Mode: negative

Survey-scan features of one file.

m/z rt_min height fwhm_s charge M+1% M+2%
787.564 16.74 1.1e1 3 - - -
915.689 16.75 5.0e1 12 - - -
998.804 16.75 3.0e1 7 - - -
925.242 16.75 2.9e1 6 - - -
1047.774 16.75 2.8e1 5 - - -
509.346 16.75 2.5e1 2 - - -
982.788 16.75 2.3e1 5 - - -
1152.864 16.75 1.5e1 4 - - -
423.336 16.76 6.3e1 9 - - -
951.790 16.76 4.7e1 5 - - -
963.782 16.76 2.9e1 6 - - -
783.436 16.76 1.6e1 6 - - -
986.602 16.76 1.3e1 5 - - -
1117.846 16.77 3.5e1 3 - - -
1206.834 16.77 1.9e1 7 - - -
952.773 16.78 3.9e1 5 - - -
713.507 16.78 3.2e1 7 - - -
1137.855 16.78 3.2e1 4 - - -
1123.841 16.78 2.9e1 6 - - -
1138.826 16.78 2.6e1 4 - - -
1177.865 16.78 2.4e1 4 - - -
1170.825 16.78 2.1e1 11 - - -
1093.831 16.78 1.7e1 5 - - -
160.919 16.78 1.3e1 7 - - -
983.798 16.79 2.3e1 6 - - -
1173.812 16.79 2.5e1 4 - - -
926.236 16.79 2.0e1 6 - - -
1199.865 16.79 1.4e1 4 - - -
1264.870 16.79 1.2e1 3 - - -
916.666 16.80 4.8e1 3 - - -
846.610 16.80 3.5e1 3 - - -
613.465 16.81 4.3e1 7 - - -
395.270 16.81 3.1e1 7 - - -
833.650 16.81 2.6e1 3 - - -
872.640 16.81 1.5e1 8 - - -
923.687 16.82 4.4e1 8 - - -
931.683 16.82 3.4e1 7 - - -
1283.925 16.82 2.3e1 7 - - -
1226.882 16.82 2.2e1 5 - - -
114.939 16.83 3.0e1 6 - - -
1007.777 16.83 2.5e1 7 - - -
1090.841 16.84 4.3e1 9 - - -
1048.774 16.84 3.8e1 2 - - -
1212.905 16.84 2.8e1 5 - - -
999.822 16.84 6.5e1 5 - - -
641.455 16.84 3.4e1 4 - - -
1198.944 16.84 2.5e1 4 - - -
886.678 16.84 2.3e1 5 - - -
1001.643 16.84 1.8e1 4 - - -
1073.825 16.84 1.6e1 4 - - -
466.337 16.85 6.3e1 7 - - -
1117.859 16.85 4.5e1 3 - - -
993.766 16.85 4.0e1 9 - - -
383.192 16.85 3.4e1 6 - - -
1063.776 16.85 3.4e1 4 - - -
715.490 16.85 2.4e1 7 - - -
1102.827 16.86 6.8e1 6 - - -
1089.820 16.86 6.7e1 6 1 74 -
981.784 16.86 6.6e1 7 - - -
806.629 16.86 6.2e1 21 - - -
1033.786 16.86 5.0e1 8 - - -
1161.862 16.86 4.7e1 7 - - -
789.548 16.86 4.3e1 4 - - -
1077.818 16.86 3.3e1 7 - - -
1116.857 16.86 3.1e1 7 - - -
900.705 16.86 2.9e1 5 - - -
1253.902 16.86 2.6e1 5 - - -
910.732 16.86 2.6e1 10 - - -
995.772 16.86 2.5e1 7 - - -
656.503 16.86 2.5e1 6 - - -
325.185 16.86 2.4e1 9 - - -
883.705 16.86 2.1e1 5 - - -
1129.843 16.87 5.3e1 9 1 90 -
1195.887 16.87 4.9e1 6 - - -
952.787 16.87 4.8e1 9 - - -
917.680 16.87 4.1e1 3 - - -
395.263 16.87 3.3e1 7 - - -
985.787 16.87 3.3e1 9 - - -
1221.851 16.87 3.1e1 3 - - -
1113.824 16.87 2.7e1 8 - - -
1087.828 16.87 2.7e1 9 - - -
1151.847 16.87 2.4e1 6 - - -
1069.774 16.87 2.2e1 5 - - -
996.763 16.87 1.9e1 6 - - -
1000.815 16.88 5.7e1 5 - - -
1129.854 16.88 5.7e1 12 - - -
763.582 16.88 4.5e1 8 - - -
613.451 16.88 4.3e1 4 - - -
199.854 16.88 3.7e1 12 - - -
1178.879 16.88 3.3e1 9 - - -
1013.802 16.88 3.3e1 8 1 53 -
885.691 16.88 3.1e1 5 - - -
925.218 16.88 2.6e1 5 - - -
1007.763 16.88 2.6e1 4 - - -
1176.869 16.88 2.5e1 5 - - -
933.671 16.88 2.3e1 4 - - -
1075.814 16.88 1.7e1 5 - - -
1209.876 16.89 5.9e1 3 - - -
1093.848 16.89 4.1e1 12 - - -
686.506 16.89 3.4e1 5 - - -
1050.781 16.89 3.3e1 6 - - -
1080.815 16.89 2.0e1 4 - - -
1154.814 16.89 2.0e1 8 - - -
1180.854 16.89 2.0e1 6 - - -
1049.792 16.90 4.5e1 13 - - -
1143.845 16.90 3.3e1 5 - - -
911.727 16.90 1.6e1 7 - - -
1196.879 16.90 4.9e1 13 - - -
919.694 16.90 4.8e1 4 - - -
586.406 16.90 3.3e1 5 - - -
695.514 16.90 2.8e1 6 1 52 -
102.934 16.90 1.3e1 6 - - -
1034.786 16.91 4.2e1 4 - - -
557.370 16.91 3.7e1 2 - - -
1099.821 16.91 3.3e1 9 - - -
691.534 16.91 3.1e1 7 - - -
1191.881 16.91 1.7e1 3 - - -
916.690 16.92 6.0e1 6 - - -
964.794 16.92 3.8e1 5 - - -
134.898 16.92 3.6e1 11 - - -
1001.788 16.92 2.8e1 4 - - -
899.701 16.92 2.3e1 4 - - -
1027.752 16.92 1.9e1 5 - - -
699.516 16.93 5.5e1 6 - - -
1064.809 16.94 2.5e1 5 - - -
1078.836 16.94 2.2e1 3 - - -
614.457 16.94 2.1e1 6 - - -
938.703 16.94 1.6e1 4 - - -
967.799 16.95 6.2e1 11 - - -
1131.833 16.95 4.8e1 13 - - -
986.799 16.95 2.5e1 3 - - -
1144.864 16.95 2.5e1 7 - - -
881.727 16.95 2.2e1 5 - - -
613.463 16.95 4.3e1 7 - - -
1145.863 16.95 3.0e1 5 - - -
860.575 16.95 2.3e1 4 - - -
954.732 16.95 2.2e1 5 - - -
1212.911 16.96 3.2e1 3 - - -
693.524 16.96 3.0e1 3 - - -
577.449 16.97 4.3e1 6 1 47 -
1034.768 16.97 3.5e1 3 - - -
1353.006 16.97 2.6e1 11 - - -
1269.929 16.97 2.3e1 4 - - -
943.692 16.97 2.2e1 4 - - -
937.741 16.98 1.8e1 3 - - -
621.363 16.99 5.0e1 4 - - -
614.324 16.99 2.4e1 5 - - -
485.287 17.00 5.0e1 7 - - -
1151.830 17.00 3.1e1 6 - - -
819.485 17.01 6.6e1 4 - - -
859.492 17.01 4.0e1 4 - - -
573.293 17.01 3.8e1 4 - - -
656.376 17.01 2.9e1 3 - - -
980.584 17.01 5.5e1 4 - - -
574.446 17.01 4.2e1 3 - - -
1281.970 17.01 3.4e1 6 - - -
787.430 17.01 3.1e1 4 - - -
1353.982 17.01 2.5e1 3 - - -
742.412 17.01 2.3e1 4 - - -
1094.871 17.01 1.7e1 5 - - -
1131.857 17.02 6.0e1 10 - - -
910.734 17.02 4.1e1 6 - - -
1337.981 17.02 3.8e1 4 - - -
1050.792 17.02 3.3e1 5 - - -
986.817 17.02 3.3e1 4 - - -
1339.015 17.02 3.1e1 3 - - -
1158.837 17.02 2.5e1 5 - - -
1323.963 17.02 2.4e1 4 - - -
845.622 17.03 5.5e1 4 - - -
1210.888 17.03 4.6e1 23 - - -
1225.905 17.03 4.5e1 4 - - -
1127.824 17.03 3.7e1 4 - - -
1176.882 17.03 3.5e1 4 - - -
1169.841 17.03 3.4e1 11 - - -
700.520 17.03 3.2e1 6 - - -
726.430 17.03 3.0e1 4 - - -
1102.839 17.04 6.6e1 11 - - -
904.684 17.04 5.6e1 8 - - -
627.448 17.04 5.2e1 7 - - -
1013.805 17.04 4.4e1 8 - - -
1253.929 17.04 3.1e1 4 - - -
1254.901 17.04 2.9e1 4 - - -
1141.845 17.04 2.7e1 6 - - -
712.500 17.04 1.9e1 8 - - -
895.731 17.04 1.7e1 4 - - -
1211.898 17.05 6.7e1 17 - - -
1117.848 17.05 6.5e1 3 1 64 -
1047.781 17.05 6.5e1 7 1 102 -
1000.817 17.05 6.1e1 13 1 58 -
929.676 17.05 5.6e1 6 1 75 -
1011.815 17.05 5.5e1 10 - - -
1297.917 17.05 4.0e1 4 - - -
495.358 17.05 3.5e1 3 - - -
919.692 17.05 3.0e1 6 - - -
1019.754 17.05 2.8e1 5 - - -
1116.833 17.05 2.7e1 7 - - -
995.773 17.05 2.6e1 4 - - -
1152.879 17.05 2.6e1 5 - - -
1036.774 17.05 2.6e1 8 - - -
641.444 17.06 6.0e1 6 - - -
